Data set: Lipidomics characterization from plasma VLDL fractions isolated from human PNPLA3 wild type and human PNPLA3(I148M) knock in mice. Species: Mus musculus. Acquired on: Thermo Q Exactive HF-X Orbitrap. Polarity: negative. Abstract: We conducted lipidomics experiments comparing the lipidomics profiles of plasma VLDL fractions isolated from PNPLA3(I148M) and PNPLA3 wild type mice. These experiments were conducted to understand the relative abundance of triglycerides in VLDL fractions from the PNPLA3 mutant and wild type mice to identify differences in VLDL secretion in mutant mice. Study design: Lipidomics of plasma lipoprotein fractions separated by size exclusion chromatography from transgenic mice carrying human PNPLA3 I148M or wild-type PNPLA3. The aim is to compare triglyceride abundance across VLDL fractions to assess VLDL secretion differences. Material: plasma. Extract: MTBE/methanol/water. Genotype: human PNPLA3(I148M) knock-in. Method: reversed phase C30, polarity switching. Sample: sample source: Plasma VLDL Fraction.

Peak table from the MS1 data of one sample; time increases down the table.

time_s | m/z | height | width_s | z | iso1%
1543 | 248.9495 | 8.7e4 | 14 | - | -
1543 | 301.1636 | 5.3e4 | 14 | - | -
1544 | 612.8355 | 5.0e4 | 30 | - | -
1546 | 700.8066 | 4.6e4 | 11 | - | -
1547 | 570.8473 | 7.8e4 | 19 | - | -
1547 | 299.0025 | 3.9e4 | 9 | - | -
1548 | 502.8600 | 9.3e4 | 13 | - | -
1548 | 632.8179 | 5.5e4 | 13 | - | -
1548 | 576.8642 | 4.0e4 | 34 | - | -
1549 | 372.9017 | 1.8e5 | 29 | - | -
1550 | 414.8899 | 4.4e4 | 25 | - | -
1550 | 434.8722 | 9.1e4 | 18 | - | -
1550 | 476.8605 | 4.9e4 | 19 | - | -
1550 | 226.9177 | 4.8e4 | 28 | - | -
1550 | 544.8480 | 4.4e4 | 28 | - | -
1550 | 393.9432 | 4.3e4 | 44 | - | -
1552 | 508.8765 | 7.4e4 | 30 | - | -
1552 | 248.8298 | 4.1e4 | 6 | - | -
1552 | 215.1283 | 3.8e4 | 31 | - | -
1553 | 249.0498 | 1.7e5 | 10 | - | -
1555 | 272.8990 | 6.4e4 | 34 | - | -
1561 | 248.9045 | 1.9e5 | 5 | - | -
1562 | 248.8969 | 1.7e5 | 3 | - | -
1563 | 249.0096 | 5.5e4 | 15 | - | -
1565 | 248.9972 | 9.4e4 | 49 | - | -
1565 | 220.8774 | 3.9e4 | 5 | - | -
1566 | 224.8747 | 6.5e4 | 17 | - | -
1567 | 229.0506 | 4.1e4 | 10 | - | -
1568 | 325.9557 | 5.6e4 | 22 | - | -
1570 | 248.8967 | 1.3e5 | 7 | - | -
1571 | 363.8760 | 4.7e4 | 32 | - | -
1572 | 248.9047 | 1.7e5 | 11 | - | -
1574 | 249.0015 | 9.0e4 | 19 | - | -
1580 | 249.0485 | 2.0e5 | 6 | - | -
1584 | 248.9448 | 9.0e4 | 5 | - | -
1585 | 248.8973 | 1.7e5 | 5 | - | -
1587 | 229.0502 | 4.9e4 | 9 | - | -
1589 | 248.9406 | 9.6e4 | 10 | - | -
1589 | 249.0017 | 7.4e4 | 9 | - | -
1593 | 560.8764 | 1.7e5 | 6 | - | -
1593 | 390.8711 | 1.4e5 | 4 | - | -
1593 | 257.9393 | 1.3e5 | 5 | - | -
1593 | 232.9314 | 1.1e5 | 4 | - | -
1593 | 246.8527 | 1.1e5 | 5 | - | -
1593 | 250.9809 | 7.7e4 | 7 | - | -
1593 | 562.8744 | 7.2e4 | 8 | - | -
1593 | 237.9306 | 6.7e4 | 7 | - | -
1593 | 229.9374 | 6.5e4 | 9 | - | -
1593 | 258.8783 | 5.4e4 | 5 | - | -
1593 | 239.9028 | 4.5e4 | 29 | - | -
1593 | 222.8781 | 4.2e4 | 25 | - | -
1593 | 260.9162 | 4.0e4 | 5 | - | -
1594 | 745.6116 | 4.5e4 | 12 | - | -
1600 | 248.9450 | 8.3e4 | 13 | - | -
1602 | 225.8971 | 4.2e4 | 6 | - | -
1602 | 393.9433 | 3.8e4 | 20 | - | -
1605 | 249.0495 | 1.9e5 | 6 | - | -
1607 | 202.9179 | 1.4e5 | 78 | - | -
1607 | 200.9191 | 1.7e5 | 85 | - | -
1607 | 224.8784 | 6.6e4 | 26 | - | -
1612 | 224.8804 | 6.0e4 | 28 | - | -
1615 | 266.9104 | 5.1e4 | 35 | - | -
1616 | 297.9852 | 4.5e4 | 28 | - | -
1616 | 212.9105 | 4.2e4 | 11 | - | -
1619 | 326.8659 | 4.0e4 | 25 | - | -
1621 | 236.9295 | 1.1e5 | 5 | 1 | 28
1621 | 303.9139 | 1.1e5 | 5 | - | -
1621 | 348.8583 | 1.1e5 | 6 | - | -
1621 | 285.9090 | 8.3e4 | 5 | - | -
1621 | 246.8526 | 8.1e4 | 7 | - | -
1621 | 258.8780 | 7.3e4 | 9 | - | -
1621 | 250.9806 | 7.0e4 | 5 | - | -
1621 | 324.8690 | 6.9e4 | 6 | - | -
1621 | 209.9265 | 6.6e4 | 11 | - | -
1621 | 390.8714 | 6.3e4 | 5 | - | -
1621 | 334.8978 | 5.4e4 | 22 | - | -
1621 | 239.9028 | 4.3e4 | 30 | - | -
1621 | 299.9190 | 4.2e4 | 6 | - | -
1621 | 224.8951 | 4.2e4 | 46 | - | -
1622 | 256.8811 | 4.7e4 | 62 | - | -
1622 | 214.8791 | 4.0e4 | 49 | - | -
1623 | 253.1448 | 4.2e4 | 62 | - | -
1626 | 249.0023 | 1.0e5 | 7 | - | -
1627 | 248.8501 | 9.6e4 | 10 | - | -
1627 | 248.9495 | 7.6e4 | 4 | - | -
1627 | 226.8008 | 4.7e4 | 37 | - | -
1628 | 224.8775 | 8.6e4 | 45 | - | -
1630 | 384.9357 | 4.9e4 | 51 | - | -
1630 | 288.9365 | 4.2e4 | 22 | - | -
1634 | 249.0066 | 1.1e5 | 8 | - | -
1634 | 346.9971 | 4.5e4 | 17 | - | -
1634 | 349.8735 | 4.2e4 | 13 | - | -
1637 | 243.0603 | 4.4e4 | 15 | - | -
1639 | 248.9406 | 1.0e5 | 19 | - | -
1640 | 266.9104 | 4.1e4 | 11 | - | -
1640 | 248.7300 | 4.6e4 | 29 | - | -
1641 | 249.0503 | 1.9e5 | 14 | - | -
1644 | 272.0507 | 3.8e4 | 14 | - | -
1645 | 248.9972 | 9.6e4 | 24 | - | -
1646 | 239.0672 | 3.8e4 | 4 | - | -
1647 | 349.8735 | 4.5e4 | 23 | - | -
1648 | 294.9538 | 3.8e4 | 16 | - | -
1649 | 226.8008 | 5.0e4 | 9 | - | -
1649 | 514.8935 | 4.0e4 | 19 | - | -
1650 | 348.8574 | 4.7e4 | 33 | - | -
1650 | 243.0603 | 4.0e4 | 32 | - | -
1650 | 253.0826 | 4.0e4 | 11 | - | -
1653 | 248.9492 | 1.1e5 | 8 | - | -
1653 | 249.9640 | 4.9e4 | 14 | - | -
1655 | 248.9449 | 1.2e5 | 23 | - | -
1655 | 281.0836 | 6.2e4 | 18 | - | -
1657 | 224.8806 | 8.4e4 | 5 | - | -
1657 | 372.9017 | 4.0e4 | 10 | - | -
1658 | 248.7300 | 4.6e4 | 13 | - | -
1658 | 250.1598 | 4.0e4 | 9 | - | -
1659 | 229.0505 | 4.4e4 | 7 | - | -
1662 | 248.9930 | 1.8e5 | 62 | - | -
1663 | 249.1186 | 4.6e4 | 27 | - | -
1664 | 226.8007 | 3.8e4 | 11 | - | -
1667 | 272.0507 | 4.2e4 | 8 | - | -
1667 | 343.9952 | 4.1e4 | 12 | - | -
1668 | 230.0414 | 4.5e4 | 8 | - | -
1668 | 253.0825 | 4.4e4 | 14 | - | -
1669 | 248.9494 | 1.1e5 | 9 | - | -
1669 | 225.8970 | 7.0e4 | 8 | - | -
1669 | 210.8977 | 4.0e4 | 13 | - | -
1670 | 248.8502 | 4.2e4 | 10 | - | -
1676 | 229.9976 | 4.2e4 | 8 | - | -
1677 | 224.8809 | 9.9e4 | 17 | - | -
1677 | 312.9199 | 4.2e4 | 79 | - | -
1677 | 481.9238 | 4.1e4 | 9 | - | -
1678 | 253.1447 | 3.9e4 | 9 | - | -
1679 | 348.8573 | 5.2e4 | 14 | - | -
1679 | 346.8849 | 4.2e4 | 7 | - | -
1679 | 239.0671 | 4.1e4 | 14 | - | -
1680 | 248.9442 | 1.5e5 | 10 | - | -
1680 | 297.9852 | 5.5e4 | 55 | - | -
1681 | 335.8915 | 4.5e4 | 14 | - | -
1683 | 331.9730 | 5.3e4 | 73 | - | -
1683 | 372.9019 | 4.2e4 | 6 | - | -
1684 | 226.8009 | 5.1e4 | 17 | - | -
1686 | 224.8786 | 8.4e4 | 15 | - | -
1688 | 229.0505 | 4.9e4 | 7 | - | -
1690 | 212.9790 | 4.8e4 | 22 | - | -
1690 | 346.9969 | 4.8e4 | 16 | - | -
1691 | 250.1598 | 4.5e4 | 20 | - | -
1691 | 253.0829 | 4.4e4 | 7 | - | -
1692 | 346.8846 | 5.2e4 | 7 | - | -
1693 | 348.8581 | 1.1e5 | 9 | - | -
1693 | 236.9293 | 9.8e4 | 6 | - | -
1693 | 250.9807 | 6.9e4 | 11 | - | -
1693 | 390.8220 | 6.0e4 | 11 | - | -
1693 | 242.1764 | 5.6e4 | 25 | - | -
1694 | 248.8280 | 5.6e4 | 58 | - | -
1695 | 248.7300 | 6.7e4 | 25 | - | -
1695 | 281.0836 | 5.2e4 | 28 | - | -
1696 | 247.7953 | 4.7e4 | 10 | - | -
1696 | 232.9318 | 4.1e4 | 16 | - | -
1698 | 249.0022 | 1.6e5 | 41 | - | -
1698 | 247.1054 | 4.6e4 | 18 | - | -
1699 | 248.9493 | 1.3e5 | 49 | - | -
1699 | 224.8811 | 9.2e4 | 31 | - | -
1699 | 229.0500 | 5.4e4 | 10 | - | -
1699 | 231.0488 | 4.0e4 | 8 | - | -
1703 | 312.9196 | 4.8e4 | 6 | - | -
1703 | 262.9893 | 4.1e4 | 7 | - | -
1704 | 384.9357 | 5.0e4 | 22 | - | -
1704 | 243.0606 | 4.7e4 | 5 | - | -
1705 | 212.9789 | 4.8e4 | 24 | - | -
1706 | 356.8881 | 5.7e4 | 46 | - | -
1707 | 214.8792 | 4.2e4 | 16 | - | -
1708 | 248.9973 | 1.6e5 | 64 | - | -
1708 | 236.9296 | 1.2e5 | 12 | - | -
1708 | 426.8864 | 6.6e4 | 29 | - | -
1710 | 248.9368 | 6.4e4 | 7 | - | -
1710 | 481.9238 | 5.4e4 | 27 | - | -
1715 | 210.8977 | 3.9e4 | 19 | - | -
1716 | 250.9806 | 6.3e4 | 12 | - | -
1716 | 248.7298 | 5.7e4 | 25 | - | -
1716 | 253.0826 | 4.0e4 | 8 | - | -
1720 | 226.8008 | 4.9e4 | 28 | - | -
1720 | 242.1764 | 4.6e4 | 21 | - | -
1720 | 294.1793 | 4.5e4 | 10 | - | -
1721 | 229.9976 | 5.5e4 | 18 | - | -
1721 | 232.9319 | 3.9e4 | 5 | - | -
1722 | 224.8835 | 7.9e4 | 17 | - | -
1724 | 331.9730 | 5.9e4 | 32 | - | -
1724 | 239.9028 | 5.0e4 | 30 | - | -
1727 | 335.8916 | 5.5e4 | 11 | - | -
1731 | 247.7953 | 5.0e4 | 7 | - | -
1736 | 466.9450 | 4.6e4 | 7 | - | -
